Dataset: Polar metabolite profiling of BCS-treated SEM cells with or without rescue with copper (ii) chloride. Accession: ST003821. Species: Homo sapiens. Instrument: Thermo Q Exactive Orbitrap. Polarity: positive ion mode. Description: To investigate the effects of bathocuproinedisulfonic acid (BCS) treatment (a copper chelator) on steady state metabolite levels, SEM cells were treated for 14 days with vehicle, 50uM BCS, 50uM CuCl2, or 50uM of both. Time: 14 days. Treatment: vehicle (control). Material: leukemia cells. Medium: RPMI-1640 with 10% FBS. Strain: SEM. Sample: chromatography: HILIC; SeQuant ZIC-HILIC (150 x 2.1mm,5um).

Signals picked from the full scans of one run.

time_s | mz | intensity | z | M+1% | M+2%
466 | 247.057 | 6.0e4 | - | - | -
467 | 236.014 | 3.8e5 | - | - | -
467 | 161.092 | 1.1e5 | - | - | -
467 | 168.113 | 7.5e4 | - | - | -
469 | 156.029 | 6.0e5 | - | - | -
469 | 261.108 | 4.8e5 | 1 | 9 | -
469 | 89.034 | 2.2e5 | - | - | -
469 | 222.133 | 1.4e5 | - | - | -
469 | 251.988 | 8.6e4 | - | - | -
469 | 231.061 | 6.9e4 | - | - | -
469 | 535.979 | 6.8e4 | - | - | -
469 | 181.122 | 6.4e4 | - | - | -
470 | 176.128 | 1.1e5 | - | - | -
470 | 265.032 | 9.4e4 | - | - | -
470 | 165.066 | 7.1e4 | - | - | -
472 | 201.087 | 7.2e5 | 1 | 8 | -
472 | 230.113 | 2.3e5 | - | - | -
472 | 533.983 | 2.0e5 | - | - | -
472 | 183.076 | 1.7e5 | - | - | -
472 | 130.123 | 1.7e5 | - | - | -
472 | 338.043 | 1.4e5 | - | - | -
472 | 359.012 | 1.3e5 | - | - | -
472 | 342.101 | 8.4e4 | - | - | -
473 | 144.102 | 2.9e5 | - | - | -
473 | 318.128 | 2.2e5 | - | - | -
473 | 134.081 | 1.7e5 | - | - | -
473 | 205.028 | 9.1e4 | - | - | -
473 | 272.134 | 7.9e4 | - | - | -
473 | 221.085 | 6.6e4 | - | - | -
475 | 277.089 | 4.4e5 | - | - | -
475 | 73.065 | 8.2e4 | - | - | -
475 | 280.162 | 6.1e4 | - | - | -
476 | 173.092 | 6.5e5 | - | - | -
476 | 213.087 | 5.9e5 | - | - | -
476 | 209.003 | 1.7e5 | - | - | -
476 | 235.080 | 7.4e4 | - | - | -
478 | 391.086 | 1.5e5 | - | - | -
478 | 202.082 | 8.4e4 | - | - | -
478 | 413.068 | 6.9e4 | - | - | -
479 | 351.042 | 2.7e5 | - | - | -
479 | 297.057 | 2.1e5 | - | - | -
479 | 380.147 | 1.6e5 | - | - | -
479 | 679.094 | 7.1e4 | - | - | -
481 | 329.061 | 4.1e5 | - | - | -
481 | 257.066 | 4.0e5 | - | - | -
481 | 150.128 | 3.2e5 | - | - | -
481 | 156.102 | 2.0e5 | - | - | -
481 | 164.143 | 1.9e5 | - | - | -
481 | 213.123 | 1.7e5 | - | - | -
481 | 597.970 | 1.3e5 | - | - | -
481 | 394.132 | 1.2e5 | - | - | -
481 | 202.119 | 1.0e5 | - | - | -
481 | 313.031 | 7.6e4 | - | - | -
482 | 721.502 | 5.6e5 | 1 | 48 | -
482 | 144.138 | 4.0e5 | - | - | -
482 | 194.117 | 3.7e5 | - | - | -
482 | 117.113 | 3.5e5 | - | - | -
482 | 359.038 | 3.1e5 | - | - | -
482 | 130.159 | 3.0e5 | - | - | -
482 | 518.256 | 2.9e5 | - | - | -
482 | 222.097 | 2.5e5 | - | - | -
482 | 244.129 | 2.1e5 | - | - | -
482 | 113.107 | 1.7e5 | - | - | -
482 | 215.102 | 1.7e5 | - | - | -
482 | 237.196 | 1.5e5 | - | - | -
482 | 367.092 | 1.3e5 | - | - | -
482 | 227.183 | 1.3e5 | - | - | -
482 | 426.985 | 1.2e5 | - | - | -
482 | 370.166 | 1.0e5 | - | - | -
482 | 477.367 | 9.8e4 | - | - | -
482 | 457.303 | 9.6e4 | - | - | -
482 | 208.169 | 8.4e4 | - | - | -
482 | 232.101 | 8.4e4 | - | - | -
482 | 116.143 | 8.2e4 | - | - | -
482 | 350.156 | 8.1e4 | - | - | -
482 | 299.086 | 6.9e4 | - | - | -
482 | 448.231 | 6.7e4 | - | - | -
483 | 159.186 | 2.7e5 | - | - | -
483 | 205.081 | 2.1e5 | - | - | -
483 | 306.074 | 2.0e5 | - | - | -
483 | 422.031 | 1.5e5 | - | - | -
483 | 112.076 | 1.2e5 | - | - | -
483 | 289.103 | 1.2e5 | - | - | -
483 | 267.084 | 1.1e5 | - | - | -
483 | 273.108 | 9.8e4 | - | - | -
483 | 211.097 | 8.9e4 | - | - | -
483 | 301.052 | 7.7e4 | - | - | -
485 | 361.054 | 2.8e5 | - | - | -
485 | 211.019 | 1.5e5 | - | - | -
485 | 466.117 | 1.3e5 | - | - | -
485 | 283.092 | 1.0e5 | - | - | -
485 | 285.059 | 8.0e4 | - | - | -
486 | 170.129 | 7.4e5 | - | - | -
486 | 363.069 | 5.2e5 | - | - | -
486 | 148.097 | 3.6e5 | - | - | -
486 | 225.048 | 3.0e5 | - | - | -
486 | 192.038 | 2.6e5 | - | - | -
486 | 174.076 | 2.4e5 | - | - | -
486 | 174.063 | 2.2e5 | - | - | -
486 | 306.014 | 2.2e5 | - | - | -
